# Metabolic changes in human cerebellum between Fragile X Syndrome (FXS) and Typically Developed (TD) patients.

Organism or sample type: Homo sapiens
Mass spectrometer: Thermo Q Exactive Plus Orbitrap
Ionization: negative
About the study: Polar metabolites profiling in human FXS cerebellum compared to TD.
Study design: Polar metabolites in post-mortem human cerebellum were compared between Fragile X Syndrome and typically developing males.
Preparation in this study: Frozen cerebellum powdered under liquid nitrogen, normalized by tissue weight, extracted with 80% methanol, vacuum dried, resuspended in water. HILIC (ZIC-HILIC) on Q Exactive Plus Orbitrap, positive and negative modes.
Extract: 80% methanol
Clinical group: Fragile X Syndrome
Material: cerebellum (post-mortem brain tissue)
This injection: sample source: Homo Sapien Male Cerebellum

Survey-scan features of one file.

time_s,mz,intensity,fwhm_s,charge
470,203.028,1.6e5,9,-
470,237.871,1.3e5,22,-
470,259.091,1.2e5,6,1
470,302.073,1.2e5,12,1
470,155.975,9.1e4,9,-
470,154.061,8.1e4,4,-
470,242.873,7.2e4,21,-
470,217.976,6.5e4,9,-
470,173.986,5.4e4,9,-
470,293.029,4.5e4,7,-
470,121.051,4.2e4,10,-
470,95.984,3.6e4,133,-
470,193.976,3.4e4,12,-
470,116.931,3.2e4,20,-
470,175.062,2.8e4,6,-
470,357.013,2.4e4,11,-
470,108.019,2.4e4,9,-
470,132.922,2.4e4,7,-
470,124.000,2.1e4,19,-
470,177.077,2.0e4,6,-
470,197.097,2.0e4,6,-
471,295.024,2.0e4,7,-
472,109.039,1.7e5,19,-
472,83.024,1.2e5,9,-
472,136.051,5.9e4,9,-
472,82.028,5.6e4,9,-
472,288.120,3.7e4,14,-
472,107.024,3.2e4,7,-
472,137.035,3.1e4,10,-
472,105.045,3.1e4,13,-
472,133.051,3.0e4,9,-
472,189.077,2.8e4,9,-
472,131.035,2.8e4,6,-
472,125.034,2.8e4,9,-
472,146.071,2.1e4,6,-
472,327.022,2.1e4,6,-
472,198.078,2.0e4,6,-
472,404.105,5.1e4,10,-
472,305.040,4.8e4,6,-
473,271.103,1.8e5,6,1
473,238.870,1.3e5,137,-
473,228.064,7.7e4,10,1
473,192.036,5.5e4,7,-
473,191.067,4.4e4,17,-
473,134.035,4.2e4,7,-
473,107.043,3.6e4,10,-
473,219.991,2.8e4,20,-
473,97.039,2.6e4,31,-
473,239.077,2.5e4,15,-
473,298.114,2.4e4,9,-
473,187.061,2.4e4,16,-
473,100.003,2.3e4,17,-
473,358.136,2.3e4,7,1
473,111.055,2.2e4,10,-
473,424.099,2.2e4,7,-
473,138.066,2.1e4,6,-
473,278.981,2.1e4,13,-
473,170.081,1.9e4,25,-
473,269.980,8.1e4,18,-
473,310.078,4.1e4,9,1
473,305.096,4.1e4,6,-
473,292.068,3.4e4,8,1
473,245.114,2.7e4,14,-
473,339.033,2.1e4,7,-
473,460.168,2.1e4,7,-
475,154.061,1.9e5,24,1
475,115.039,1.2e5,20,-
475,168.017,6.5e4,19,-
475,131.060,5.9e4,19,-
475,436.110,4.6e4,6,1
475,119.053,4.5e4,12,-
475,204.990,2.6e4,11,-
475,126.055,2.6e4,51,-
475,147.067,2.5e4,12,-
475,138.019,2.4e4,26,-
475,307.114,2.2e4,6,-
476,436.165,9.5e4,14,1
476,196.054,4.8e4,13,-
476,452.139,3.9e4,14,-
476,335.065,2.9e4,13,-
476,228.990,2.5e4,17,-
476,170.041,2.2e4,9,-
476,144.915,1.9e4,26,-
476,317.051,6.0e4,15,-
477,227.992,1.5e5,22,-
477,253.131,3.6e4,10,1
477,341.051,3.1e4,14,-
477,114.055,2.7e4,19,-
477,317.042,2.4e4,14,-
477,83.012,2.3e4,13,-
477,207.138,2.2e4,10,-
477,494.202,2.1e4,17,-
477,273.052,1.9e4,13,-
478,676.323,3.0e4,11,-
478,241.092,2.0e4,13,-
479,284.117,1.0e5,14,-
479,230.987,8.9e4,11,-
479,206.030,5.8e4,27,-
479,601.173,4.3e4,11,1
479,414.171,4.2e4,10,-
479,111.044,2.0e4,6,-
479,448.121,1.5e5,11,-
480,299.088,1.6e5,14,1
480,140.939,1.4e5,13,-
480,147.029,1.2e5,32,-
480,472.179,1.0e5,14,-
480,90.043,7.4e4,9,-
480,785.411,4.7e4,9,-
480,203.982,4.5e4,16,-
480,185.997,4.1e4,11,-
480,247.963,3.8e4,10,-
480,139.983,3.4e4,13,-
480,213.149,2.9e4,41,-
480,205.987,2.9e4,16,-
480,116.923,2.0e4,6,-
480,139.006,2.0e4,9,-
481,654.341,7.0e4,10,1
481,450.116,5.7e4,11,-
481,242.080,4.0e4,12,-
482,133.991,1.9e5,62,-
482,131.058,1.1e5,10,-
482,226.048,6.0e4,12,-
482,523.271,4.8e4,8,1
482,78.958,4.7e4,10,-
482,231.985,4.0e4,11,-
482,97.027,3.8e4,9,-
482,88.066,3.6e4,6,-
482,88.012,3.6e4,11,-
482,88.047,3.3e4,7,-
482,93.000,2.6e4,38,-
482,88.030,2.5e4,9,-
482,144.066,2.3e4,9,-
482,102.018,2.2e4,14,-
482,88.045,2.1e4,10,-
482,213.143,2.0e4,9,-
482,284.110,2.0e4,14,-
482,304.079,8.0e4,10,1
482,644.268,1.9e4,11,-
483,115.039,1.4e5,11,-
483,392.201,1.1e5,11,1
483,449.119,6.2e4,11,-
483,649.305,5.6e4,9,1
483,540.217,4.8e4,13,1
483,302.101,4.6e4,12,-
483,406.099,3.0e4,10,1
483,161.970,2.6e4,10,-
483,172.105,2.4e4,38,-
483,319.047,2.2e4,16,-
483,545.253,3.1e4,14,-
483,319.091,2.8e4,14,-
483,518.235,1.9e4,11,-
485,341.150,2.0e5,17,1
485,211.082,1.8e5,10,-
485,103.998,8.3e4,161,-
485,374.031,6.1e4,14,1
485,274.078,4.3e4,9,-
485,247.972,3.8e4,14,-
485,207.139,2.3e4,6,-
485,105.988,2.2e4,14,-
486,124.006,1.6e5,6,-
486,203.992,5.9e4,17,-
486,134.035,4.2e4,14,-
486,88.035,3.8e4,4,-
486,214.044,3.3e4,17,-
486,122.024,2.9e4,49,-
486,275.030,2.6e4,12,-
486,144.974,2.6e4,10,-
486,269.024,2.3e4,23,-
486,141.055,2.0e4,11,-
486,463.121,4.5e4,5,1
488,143.915,1.7e5,71,-
488,101.060,1.6e5,84,-
488,231.098,7.2e4,14,-
488,451.165,4.5e4,5,-
488,186.078,4.0e4,10,-
488,156.066,2.8e4,33,-
488,169.086,2.7e4,30,-
488,192.036,2.4e4,6,-
488,199.097,2.3e4,35,-
488,111.044,2.3e4,9,-
488,294.029,1.3e5,14,1
488,276.131,2.1e4,6,-
489,230.039,1.9e5,7,1
489,402.165,1.1e5,6,1
489,314.087,7.1e4,6,-
489,478.121,6.7e4,5,1
489,121.051,5.7e4,26,-
489,332.051,3.6e4,5,-
489,168.102,3.6e4,12,-
489,325.126,3.6e4,6,-
489,192.911,2.5e4,9,-
489,356.051,2.5e4,17,-
489,225.186,2.2e4,10,-
489,357.152,5.5e4,9,-
489,487.179,5.4e4,8,1
489,277.059,4.4e4,7,-
489,466.165,4.1e4,5,-
490,145.050,1.2e5,10,-
490,120.065,1.2e5,40,-
490,163.061,7.1e4,12,-
